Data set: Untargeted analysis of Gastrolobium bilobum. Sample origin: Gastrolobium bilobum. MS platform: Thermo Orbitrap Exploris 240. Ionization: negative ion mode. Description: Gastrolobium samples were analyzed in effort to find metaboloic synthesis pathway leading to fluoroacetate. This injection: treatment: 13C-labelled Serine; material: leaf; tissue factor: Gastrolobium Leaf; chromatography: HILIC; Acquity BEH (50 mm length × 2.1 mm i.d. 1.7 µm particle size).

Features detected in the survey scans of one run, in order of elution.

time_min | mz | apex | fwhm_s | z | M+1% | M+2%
0.44 | 263.0158 | 2.5e5 | 9 | - | - | -
0.44 | 389.0636 | 2.3e5 | 7 | - | - | -
0.44 | 399.8296 | 9.3e4 | 5 | - | - | -
0.44 | 279.9275 | 8.6e4 | 5 | - | - | -
0.44 | 259.8777 | 3.4e5 | 6 | - | - | -
0.44 | 159.9192 | 2.6e5 | 6 | - | - | -
0.44 | 227.0559 | 1.5e5 | 5 | - | - | -
0.44 | 246.8645 | 7.5e4 | 3 | - | - | -
0.44 | 351.8611 | 6.5e4 | 1 | - | - | -
0.44 | 247.8992 | 1.7e5 | 6 | - | - | -
0.44 | 193.9107 | 1.6e5 | 6 | - | - | -
0.44 | 148.9702 | 1.1e5 | 6 | - | - | -
0.44 | 60.4751 | 9.2e4 | 2 | - | - | -
0.44 | 121.0295 | 8.3e4 | 3 | - | - | -
0.44 | 249.8920 | 3.8e5 | 7 | - | - | -
0.44 | 258.9018 | 1.9e5 | 2 | - | - | -
0.44 | 261.8746 | 1.6e5 | 6 | - | - | -
0.44 | 164.9380 | 1.3e5 | 3 | - | - | -
0.44 | 363.1196 | 7.2e4 | 1 | - | - | -
0.44 | 404.8329 | 5.1e4 | 3 | - | - | -
0.45 | 231.9431 | 6.0e5 | 7 | - | - | -
0.45 | 263.9175 | 1.3e5 | 2 | - | - | -
0.45 | 174.0408 | 1.3e5 | 6 | - | - | -
0.45 | 207.9064 | 1.2e5 | 3 | - | - | -
0.45 | 323.9535 | 1.1e5 | 2 | - | - | -
0.45 | 360.9161 | 6.0e4 | 2 | - | - | -
0.45 | 316.9314 | 1.0e5 | 6 | - | - | -
0.45 | 292.8962 | 8.1e4 | 1 | - | - | -
0.45 | 284.9011 | 7.0e4 | 1 | - | - | -
0.45 | 202.9289 | 7.0e4 | 2 | - | - | -
0.45 | 161.8846 | 1.4e5 | 5 | - | - | -
0.45 | 320.0735 | 7.2e4 | 1 | - | - | -
0.45 | 318.9799 | 7.0e4 | 2 | - | - | -
0.45 | 330.1193 | 6.2e4 | 1 | - | - | -
0.45 | 128.9596 | 5.4e4 | 1 | - | - | -
0.45 | 184.0324 | 1.1e5 | 5 | - | - | -
0.45 | 414.0792 | 9.3e4 | 1 | - | - | -
0.45 | 204.0855 | 8.2e4 | 2 | - | - | -
0.45 | 251.8895 | 7.1e4 | 4 | - | - | -
0.45 | 163.9287 | 6.1e4 | 1 | - | - | -
0.46 | 333.8993 | 1.0e5 | 1 | - | - | -
0.46 | 425.1350 | 7.9e4 | 5 | - | - | -
0.46 | 132.8678 | 7.1e4 | 1 | - | - | -
0.46 | 187.0612 | 5.7e4 | 2 | - | - | -
0.46 | 188.9040 | 1.4e5 | 6 | - | - | -
0.46 | 222.8741 | 1.4e5 | 7 | - | - | -
0.46 | 241.8779 | 1.3e5 | 3 | - | - | -
0.46 | 135.8948 | 8.5e4 | 6 | - | - | -
0.46 | 190.9164 | 7.5e4 | 3 | - | - | -
0.46 | 396.1507 | 7.0e4 | 2 | - | - | -
0.46 | 304.0867 | 4.2e5 | 3 | - | - | -
0.46 | 169.0214 | 1.4e5 | 7 | - | - | -
0.46 | 405.0374 | 1.4e5 | 6 | - | - | -
0.46 | 211.9214 | 8.0e4 | 4 | - | - | -
0.46 | 390.8701 | 5.7e4 | 1 | - | - | -
0.46 | 411.1197 | 5.5e4 | 1 | - | - | -
0.46 | 313.9351 | 9.5e4 | 6 | - | - | -
0.46 | 129.9758 | 6.0e4 | 1 | - | - | -
0.47 | 250.0564 | 8.3e4 | 1 | - | - | -
0.47 | 290.0703 | 1.3e5 | 5 | - | - | -
0.47 | 307.8646 | 7.5e4 | 1 | - | - | -
0.47 | 228.9047 | 6.9e4 | 5 | - | - | -
0.47 | 163.9288 | 7.3e4 | 2 | - | - | -
0.47 | 197.9066 | 1.3e5 | 5 | - | - | -
0.47 | 431.1925 | 9.3e4 | 2 | - | - | -
0.47 | 60.4752 | 7.8e4 | 3 | - | - | -
0.47 | 191.0561 | 6.8e4 | 4 | - | - | -
0.47 | 292.8962 | 6.7e4 | 2 | - | - | -
0.47 | 195.8995 | 6.5e4 | 1 | - | - | -
0.47 | 146.0347 | 6.2e4 | 1 | - | - | -
0.48 | 365.8493 | 1.3e5 | 6 | - | - | -
0.48 | 234.8555 | 7.6e4 | 2 | - | - | -
0.48 | 299.8923 | 2.1e5 | 6 | - | - | -
0.48 | 227.0607 | 1.0e5 | 2 | - | - | -
0.48 | 433.2080 | 9.1e4 | 1 | - | - | -
0.48 | 215.8802 | 7.0e4 | 1 | - | - | -
0.48 | 119.9076 | 5.5e4 | 2 | - | - | -
0.48 | 416.8200 | 5.1e4 | 1 | - | - | -
0.48 | 273.8835 | 3.6e5 | 6 | - | - | -
0.48 | 246.8951 | 3.6e5 | 7 | - | - | -
0.48 | 237.8864 | 1.1e5 | 7 | - | - | -
0.48 | 62.9926 | 1.1e5 | 6 | - | - | -
0.48 | 246.8645 | 9.1e4 | 4 | - | - | -
0.48 | 280.9076 | 5.5e4 | 2 | - | - | -
0.49 | 163.9120 | 1.4e5 | 5 | - | - | -
0.49 | 103.9207 | 9.7e4 | 2 | - | - | -
0.49 | 351.8610 | 7.1e4 | 1 | - | - | -
0.49 | 245.9029 | 4.8e5 | 7 | - | - | -
0.49 | 63.9926 | 4.5e5 | 3 | - | - | -
0.49 | 249.9221 | 2.3e5 | 7 | - | - | -
0.49 | 373.8088 | 1.2e5 | 6 | - | - | -
0.49 | 75.0087 | 6.0e4 | 2 | - | - | -
0.49 | 389.7983 | 5.6e4 | 2 | - | - | -
0.49 | 62.9854 | 2.5e5 | 6 | - | - | -
0.49 | 334.8837 | 2.3e5 | 6 | - | - | -
0.49 | 266.9123 | 2.1e5 | 5 | - | - | -
0.49 | 269.9064 | 2.0e5 | 6 | - | - | -
0.49 | 115.9208 | 1.9e5 | 6 | - | - | -
0.49 | 394.1717 | 1.8e5 | 2 | - | - | -
0.49 | 290.9083 | 1.3e5 | 3 | - | - | -
0.49 | 244.9855 | 8.6e4 | 7 | - | - | -
0.49 | 212.9109 | 8.0e4 | 7 | - | - | -
0.49 | 377.1819 | 6.9e4 | 3 | - | - | -
0.49 | 360.9153 | 6.6e4 | 1 | - | - | -
0.49 | 118.9242 | 5.6e4 | 2 | - | - | -
0.49 | 278.0680 | 1.5e5 | 2 | - | - | -
0.49 | 163.8974 | 1.5e5 | 5 | - | - | -
0.49 | 177.9085 | 1.1e5 | 2 | - | - | -
0.49 | 231.8832 | 9.7e4 | 3 | - | - | -
0.49 | 220.9270 | 8.1e4 | 6 | - | - | -
0.49 | 180.8876 | 6.1e4 | 3 | - | - | -
0.49 | 190.8425 | 5.6e4 | 2 | - | - | -
0.50 | 288.9113 | 2.3e5 | 7 | - | - | -
0.50 | 219.9189 | 9.4e4 | 2 | - | - | -
0.50 | 384.9404 | 5.1e4 | 2 | - | - | -
0.50 | 338.8754 | 1.5e5 | 2 | - | - | -
0.50 | 201.9061 | 1.3e5 | 1 | - | - | -
0.50 | 194.0939 | 7.7e4 | 2 | - | - | -
0.50 | 66.0098 | 7.4e4 | 5 | - | - | -
0.50 | 415.1973 | 6.9e4 | 3 | - | - | -
0.50 | 268.0147 | 6.0e4 | 2 | - | - | -
0.50 | 402.8380 | 1.0e5 | 6 | - | - | -
0.50 | 433.1906 | 8.4e4 | 2 | - | - | -
0.50 | 467.9744 | 8.3e4 | 3 | - | - | -
0.50 | 202.9288 | 6.3e4 | 2 | - | - | -
0.50 | 241.0831 | 6.1e4 | 1 | - | - | -
0.50 | 411.1184 | 5.6e4 | 2 | - | - | -
0.50 | 130.9923 | 5.1e4 | 2 | - | - | -
0.50 | 194.9058 | 3.4e5 | 6 | - | - | -
0.50 | 247.9175 | 3.0e5 | 7 | - | - | -
0.50 | 332.8952 | 1.7e5 | 7 | - | - | -
0.50 | 390.1045 | 8.8e4 | 1 | - | - | -
0.50 | 147.9630 | 5.7e4 | 2 | - | - | -
0.51 | 162.9138 | 4.3e5 | 6 | - | - | -
0.51 | 382.8396 | 2.6e5 | 6 | - | - | -
0.51 | 116.9285 | 2.1e5 | 34 | - | - | -
0.51 | 385.8479 | 1.7e5 | 5 | - | - | -
0.51 | 242.9068 | 6.0e4 | 1 | - | - | -
0.51 | 226.8693 | 5.5e4 | 1 | - | - | -
0.51 | 348.8693 | 7.9e4 | 1 | - | - | -
0.51 | 346.0778 | 7.6e4 | 2 | - | - | -
0.51 | 134.8947 | 4.8e5 | 7 | - | - | -
0.51 | 432.1875 | 2.6e5 | 2 | - | - | -
0.51 | 136.8917 | 2.0e5 | 7 | - | - | -
0.51 | 246.9274 | 1.2e5 | 6 | - | - | -
0.51 | 368.9662 | 1.2e5 | 3 | - | - | -
0.51 | 204.0855 | 8.6e4 | 2 | - | - | -
0.51 | 319.8889 | 1.2e5 | 2 | - | - | -
0.51 | 227.0609 | 9.0e4 | 1 | - | - | -
0.51 | 310.8600 | 7.0e4 | 3 | - | - | -
0.51 | 200.0199 | 6.5e4 | 1 | - | - | -
0.51 | 197.9065 | 6.5e4 | 1 | - | - | -
0.51 | 426.1156 | 5.1e4 | 1 | - | - | -
0.52 | 251.8459 | 2.3e5 | 2 | - | - | -
0.52 | 287.0885 | 1.7e5 | 2 | - | - | -
0.52 | 201.0769 | 9.5e4 | 3 | - | - | -
0.52 | 191.0197 | 7.1e4 | 1 | - | - | -
0.52 | 350.0518 | 5.9e4 | 2 | - | - | -
0.52 | 221.8746 | 6.0e5 | 6 | - | - | -
0.52 | 304.0865 | 2.9e5 | 1 | - | - | -
0.52 | 224.8270 | 1.9e5 | 1 | - | - | -
0.52 | 504.1724 | 1.1e5 | 2 | - | - | -
0.52 | 165.8945 | 5.4e4 | 1 | - | - | -
0.52 | 222.8298 | 2.0e5 | 1 | - | - | -
0.52 | 168.8872 | 1.3e5 | 2 | - | - | -
0.52 | 225.8701 | 1.0e5 | 2 | - | - | -
0.52 | 448.1097 | 9.0e4 | 2 | - | - | -
0.52 | 227.0542 | 8.8e4 | 1 | - | - | -
0.52 | 119.9075 | 5.7e4 | 3 | - | - | -
0.52 | 282.8411 | 2.0e5 | 2 | - | - | -
0.52 | 284.8381 | 1.9e5 | 1 | - | - | -
0.53 | 261.8924 | 1.9e5 | 2 | - | - | -
0.53 | 434.2030 | 1.8e5 | 2 | - | - | -
0.53 | 197.8080 | 1.7e5 | 1 | - | - | -
0.53 | 153.8686 | 1.0e5 | 4 | - | - | -
0.53 | 186.8977 | 2.1e5 | 2 | - | - | -
0.53 | 259.8161 | 2.1e5 | 2 | - | - | -
0.53 | 213.8836 | 1.9e5 | 3 | - | - | -
0.53 | 89.0244 | 1.7e5 | 1 | - | - | -
0.53 | 229.9010 | 1.3e5 | 4 | - | - | -
0.53 | 215.8806 | 1.3e5 | 2 | - | - | -
0.53 | 195.8109 | 1.2e5 | 1 | - | - | -
0.53 | 199.8051 | 1.0e5 | 1 | - | - | -
0.53 | 155.8657 | 7.2e4 | 3 | - | - | -
0.53 | 383.8481 | 7.0e4 | 1 | - | - | -
0.53 | 116.0353 | 6.5e4 | 2 | - | - | -
0.53 | 257.8192 | 6.0e5 | 2 | - | - | -
0.53 | 255.8222 | 5.6e5 | 2 | - | - | -
0.53 | 299.8662 | 1.7e5 | 1 | - | - | -
0.53 | 297.8691 | 1.5e5 | 2 | - | - | -
0.53 | 366.8572 | 1.0e5 | 4 | - | - | -
0.53 | 292.8962 | 8.2e4 | 3 | - | - | -
0.53 | 188.8948 | 5.7e4 | 2 | - | - | -
0.53 | 256.8221 | 5.5e4 | 1 | - | - | -
0.53 | 301.8631 | 5.0e4 | 2 | - | - | -
0.53 | 218.8761 | 4.9e4 | 2 | - | - | -
0.53 | 194.8557 | 1.2e5 | 4 | - | - | -
0.53 | 196.8532 | 1.0e5 | 4 | - | - | -
0.53 | 417.2130 | 8.8e4 | 2 | - | - | -
0.53 | 99.9258 | 7.2e4 | 3 | - | - | -
0.53 | 197.8522 | 5.8e4 | 4 | - | - | -
0.53 | 231.0809 | 5.8e4 | 2 | - | - | -
0.53 | 217.8789 | 4.9e4 | 2 | - | - | -
0.54 | 335.0774 | 1.2e5 | 2 | - | - | -
0.54 | 195.8553 | 5.3e4 | 2 | - | - | -
0.54 | 352.0675 | 3.7e5 | 3 | 1 | 17 | -
0.54 | 418.0992 | 1.9e5 | 3 | - | - | -
0.54 | 203.0496 | 7.9e4 | 1 | - | - | -
0.54 | 289.0718 | 3.2e5 | 2 | 1 | 16 | -
0.54 | 316.9094 | 1.1e5 | 6 | - | - | -
0.54 | 355.1035 | 9.1e4 | 2 | - | - | -
0.54 | 188.8614 | 6.9e4 | 6 | - | - | -
0.54 | 145.0506 | 1.4e5 | 2 | - | - | -
0.55 | 163.9288 | 6.3e4 | 3 | - | - | -
0.55 | 419.1025 | 5.6e4 | 3 | - | - | -
0.55 | 93.0079 | 4.2e5 | 4 | - | - | -
0.55 | 175.9812 | 9.3e4 | 4 | - | - | -
0.55 | 132.8679 | 1.9e5 | 28 | - | - | -
0.55 | 304.1036 | 1.3e5 | 3 | - | - | -
0.55 | 134.8652 | 1.3e5 | 28 | - | - | -
0.55 | 241.1082 | 5.7e4 | 3 | - | - | -
0.56 | 197.8898 | 1.3e5 | 20 | - | - | -
0.56 | 136.8630 | 7.2e4 | 8 | - | - | -
0.56 | 432.1956 | 5.0e4 | 2 | - | - | -
0.56 | 239.0925 | 2.8e5 | 2 | 1 | 11 | -
0.56 | 99.0450 | 5.0e4 | 2 | - | - | -
0.56 | 191.8550 | 1.4e5 | 7 | - | - | -
0.56 | 448.1825 | 6.3e5 | 3 | 1 | 24 | -
0.56 | 128.9595 | 1.4e5 | 4 | - | - | -
0.56 | 302.0881 | 1.3e5 | 2 | - | - | -
0.57 | 431.1924 | 1.9e5 | 2 | - | - | -
0.57 | 421.1638 | 5.7e4 | 3 | - | - | -
0.58 | 169.8340 | 1.3e5 | 8 | - | - | -
0.58 | 447.1345 | 6.2e4 | 4 | - | - | -
0.58 | 128.9595 | 1.6e5 | 1 | - | - | -
0.59 | 357.0981 | 2.8e5 | 4 | 1 | 28 | -
0.59 | 389.1354 | 8.2e4 | 4 | 1 | 34 | -
0.59 | 143.0350 | 6.1e4 | 3 | - | - | -
0.59 | 68.9958 | 1.0e5 | 16 | - | - | -
0.59 | 208.9858 | 6.8e4 | 3 | - | - | -
0.59 | 57.9757 | 6.8e4 | 4 | - | - | -
0.59 | 293.1762 | 6.3e4 | 4 | - | - | -
0.59 | 87.0087 | 5.3e4 | 8 | - | - | -
0.59 | 194.9886 | 5.1e4 | 4 | - | - | -
0.59 | 201.9575 | 1.9e5 | 2 | - | - | -
0.59 | 191.0732 | 1.2e5 | 1 | - | - | -
0.59 | 80.9748 | 1.1e5 | 8 | - | - | -
0.59 | 192.9287 | 9.9e4 | 22 | - | - | -
0.59 | 189.0769 | 6.8e4 | 2 | - | - | -
0.60 | 173.9625 | 4.1e5 | 2 | - | - | -
0.60 | 157.9676 | 2.1e5 | 2 | - | - | -
0.60 | 185.8657 | 8.1e4 | 7 | - | - | -
0.60 | 168.9894 | 8.0e4 | 3 | - | - | -
0.60 | 349.8672 | 7.9e4 | 6 | - | - | -
0.60 | 171.8315 | 6.7e4 | 7 | - | - | -
0.60 | 221.9636 | 5.8e4 | 2 | - | - | -
0.60 | 203.9368 | 5.4e4 | 3 | - | - | -
0.60 | 247.9993 | 2.9e5 | 1 | - | - | -
0.60 | 233.9295 | 2.0e5 | 16 | - | - | -
0.60 | 163.0401 | 1.9e5 | 2 | - | - | -
0.60 | 190.9653 | 1.7e5 | 3 | - | - | -
0.60 | 173.0456 | 1.2e5 | 2 | - | - | -
0.60 | 188.9332 | 1.0e5 | 18 | - | - | -
0.60 | 297.1531 | 8.3e4 | 8 | - | - | -
0.60 | 275.9061 | 7.3e4 | 9 | - | - | -
0.60 | 129.0557 | 7.3e4 | 2 | - | - | -
0.60 | 336.8590 | 5.9e4 | 1 | - | - | -
0.60 | 267.9529 | 4.9e4 | 3 | - | - | -
0.60 | 247.9630 | 3.6e5 | 2 | - | - | -
0.60 | 229.9372 | 3.5e5 | 24 | 1 | 8 | -
0.60 | 185.0819 | 2.8e5 | 3 | - | - | -
0.60 | 118.9926 | 2.2e5 | 24 | - | - | -
0.60 | 171.0663 | 1.8e5 | 3 | - | - | -
0.60 | 185.9626 | 1.5e5 | 2 | - | - | -
0.60 | 129.0193 | 1.3e5 | 2 | - | - | -
0.60 | 325.1844 | 1.2e5 | 16 | 1 | 23 | -
0.60 | 245.9837 | 9.8e4 | 2 | - | - | -
0.60 | 173.0819 | 6.9e4 | 3 | - | - | -
0.60 | 82.9719 | 5.5e4 | 5 | - | - | -
0.60 | 146.9386 | 4.1e5 | 28 | - | - | -
0.60 | 217.1081 | 2.5e5 | 2 | - | - | -
0.60 | 311.1687 | 1.6e5 | 18 | 1 | 22 | -
0.60 | 188.9417 | 9.2e4 | 5 | - | - | -
0.60 | 174.9626 | 5.5e4 | 1 | - | - | -
0.61 | 161.0456 | 7.1e4 | 4 | - | - | -
0.61 | 170.8709 | 6.6e4 | 5 | - | - | -
0.61 | 433.2081 | 2.7e5 | 5 | 1 | 25 | -
0.61 | 188.9496 | 1.4e5 | 2 | - | - | -
0.61 | 404.1199 | 1.1e5 | 2 | - | - | -
0.61 | 423.1793 | 8.4e4 | 3 | - | - | -
0.61 | 280.1038 | 7.6e4 | 2 | - | - | -
0.61 | 344.9791 | 7.2e4 | 10 | - | - | -
0.61 | 386.8413 | 6.0e4 | 6 | - | - | -
0.61 | 387.1299 | 6.3e4 | 2 | - | - | -
0.61 | 199.8869 | 5.6e4 | 2 | - | - | -
0.61 | 450.1983 | 4.6e5 | 5 | - | - | -
0.61 | 187.0612 | 2.6e5 | 6 | - | - | -
0.61 | 129.9758 | 1.4e5 | 26 | - | - | -
0.61 | 171.9469 | 1.4e5 | 3 | - | - | -
0.62 | 388.0887 | 1.5e5 | 2 | - | - | -
0.62 | 318.9799 | 9.3e4 | 10 | - | - | -
0.62 | 362.8755 | 5.9e4 | 12 | 1 | 31 | -
0.62 | 98.9392 | 7.9e4 | 24 | - | - | -
0.62 | 507.1145 | 9.9e4 | 8 | - | - | -
0.62 | 451.2017 | 9.1e4 | 5 | - | - | -
0.62 | 249.9423 | 5.5e4 | 6 | - | - | -
0.63 | 167.0350 | 5.8e4 | 4 | - | - | -
0.63 | 180.8997 | 1.2e5 | 24 | - | - | -
0.63 | 233.9365 | 1.2e5 | 15 | - | - | -
0.63 | 313.0903 | 6.6e4 | 3 | - | - | -
0.63 | 93.0079 | 4.1e5 | 4 | - | - | -
0.63 | 119.9470 | 7.3e4 | 21 | - | - | -
0.63 | 296.1001 | 2.5e5 | 6 | 1 | 21 | -
0.63 | 286.0714 | 8.2e4 | 3 | - | - | -
0.63 | 300.1089 | 4.9e4 | 3 | - | - | -
0.64 | 335.8910 | 6.0e4 | 9 | - | - | -
0.64 | 231.0809 | 5.5e4 | 4 | - | - | -
0.64 | 129.9364 | 1.5e5 | 17 | - | - | -
0.64 | 174.0594 | 1.3e5 | 9 | - | - | -
0.65 | 68.0142 | 5.2e4 | 3 | - | - | -
0.65 | 394.1719 | 8.1e4 | 4 | - | - | -
0.65 | 102.0196 | 9.7e4 | 3 | - | - | -
0.65 | 215.0562 | 8.1e4 | 3 | - | - | -
0.65 | 102.9488 | 7.6e4 | 16 | - | - | -
0.66 | 377.1818 | 7.8e4 | 4 | 1 | 27 | -
0.67 | 258.9551 | 6.6e4 | 1 | - | - | -
0.67 | 118.9242 | 6.0e4 | 5 | - | - | -
0.67 | 222.0256 | 2.6e5 | 2 | - | - | -
0.67 | 273.0228 | 1.9e5 | 2 | 1 | 12 | -
0.67 | 97.0294 | 1.3e5 | 2 | - | - | -
0.67 | 213.0171 | 1.3e5 | 4 | - | - | -
0.67 | 319.0670 | 6.4e4 | 1 | - | - | -
0.68 | 240.0361 | 3.5e5 | 4 | - | - | -
0.68 | 177.0405 | 8.9e4 | 4 | - | - | -
0.68 | 223.0463 | 8.6e4 | 3 | - | - | -
0.68 | 314.0131 | 7.6e4 | 16 | - | - | -
0.68 | 542.1153 | 9.2e4 | 4 | 1 | 30 | -
0.68 | 244.0074 | 8.4e4 | 2 | - | - | -
0.68 | 339.8384 | 7.4e4 | 22 | - | - | -
0.68 | 66.0097 | 7.9e4 | 1 | - | - | -
0.68 | 545.0913 | 5.5e4 | 4 | - | - | -
0.68 | 291.0335 | 2.1e5 | 4 | - | - | -
0.68 | 295.1146 | 9.4e4 | 2 | - | - | -
0.68 | 281.0626 | 7.4e4 | 6 | - | - | -
0.69 | 173.9262 | 3.3e5 | 27 | - | - | -
0.69 | 540.0996 | 4.9e5 | 5 | 1 | 27 | -
0.69 | 232.1190 | 8.2e4 | 3 | - | - | -
0.69 | 189.9316 | 7.1e4 | 25 | - | - | -
0.70 | 196.0382 | 1.3e5 | 2 | - | - | -
0.70 | 223.0572 | 5.2e5 | 3 | - | - | -
0.70 | 53.0120 | 7.9e4 | 5 | - | - | -
0.70 | 274.0545 | 9.4e4 | 2 | - | - | -
0.70 | 267.1239 | 6.6e4 | 2 | - | - | -
0.72 | 296.0626 | 5.1e4 | 3 | - | - | -
0.72 | 165.0226 | 7.3e4 | 25 | - | - | -
0.72 | 316.7392 | 4.9e4 | 1 | - | - | -
0.73 | 197.9632 | 1.8e5 | 15 | - | - | -
0.73 | 75.0087 | 6.4e4 | 13 | - | - | -
0.73 | 227.0591 | 4.9e4 | 3 | - | - | -
0.73 | 431.1922 | 1.3e5 | 3 | - | - | -
0.73 | 421.1636 | 7.2e4 | 3 | - | - | -
0.73 | 115.0401 | 5.5e4 | 4 | - | - | -
0.73 | 418.0993 | 6.3e4 | 4 | 1 | 45 | -
0.73 | 449.1859 | 6.2e4 | 3 | - | - | -
0.73 | 236.9529 | 5.3e4 | 6 | - | - | -
0.74 | 163.8974 | 5.6e4 | 9 | - | - | -
0.74 | 146.9226 | 5.2e4 | 14 | - | - | -
0.74 | 225.0171 | 6.1e4 | 2 | - | - | -
0.74 | 181.0718 | 6.0e4 | 3 | - | - | -
0.74 | 161.0819 | 5.9e5 | 4 | - | - | -
0.75 | 194.9058 | 1.3e5 | 13 | - | - | -
0.75 | 209.0431 | 1.2e5 | 2 | - | - | -
0.75 | 286.9863 | 1.0e5 | 2 | - | - | -
0.75 | 93.0078 | 4.1e5 | 2 | - | - | -
0.75 | 197.8079 | 9.9e4 | 4 | - | - | -
0.75 | 389.1354 | 5.4e4 | 5 | - | - | -
0.75 | 390.8703 | 9.7e4 | 17 | - | - | -
0.75 | 250.0568 | 9.2e4 | 2 | - | - | -
0.75 | 244.0044 | 7.9e4 | 3 | - | - | -
0.75 | 195.8109 | 7.8e4 | 5 | - | - | -
0.75 | 253.0678 | 6.8e4 | 2 | - | - | -
0.76 | 213.8794 | 1.1e5 | 16 | - | - | -
0.76 | 171.8315 | 7.2e4 | 5 | - | - | -
0.76 | 162.0853 | 5.0e4 | 3 | - | - | -
0.76 | 102.9568 | 4.9e4 | 4 | - | - | -
0.76 | 162.8391 | 2.8e5 | 19 | - | - | -
0.76 | 160.8420 | 2.7e5 | 23 | - | - | -
0.76 | 246.0595 | 5.2e4 | 3 | - | - | -
0.77 | 299.9192 | 1.1e5 | 25 | - | - | -
0.77 | 173.0455 | 8.3e4 | 3 | - | - | -
0.77 | 273.8913 | 4.9e4 | 11 | - | - | -
0.77 | 134.0472 | 3.4e5 | 1 | - | - | -
0.77 | 164.8361 | 1.0e5 | 18 | - | - | -
0.77 | 259.8162 | 7.5e4 | 5 | - | - | -
0.77 | 167.8367 | 1.0e5 | 9 | - | - | -
0.77 | 177.9032 | 6.7e4 | 6 | - | - | -
0.77 | 131.0350 | 5.9e5 | 1 | - | - | -
0.78 | 120.0316 | 1.6e5 | 3 | - | - | -
0.78 | 137.0572 | 7.5e4 | 1 | - | - | -
0.78 | 229.9011 | 7.5e4 | 14 | - | - | -
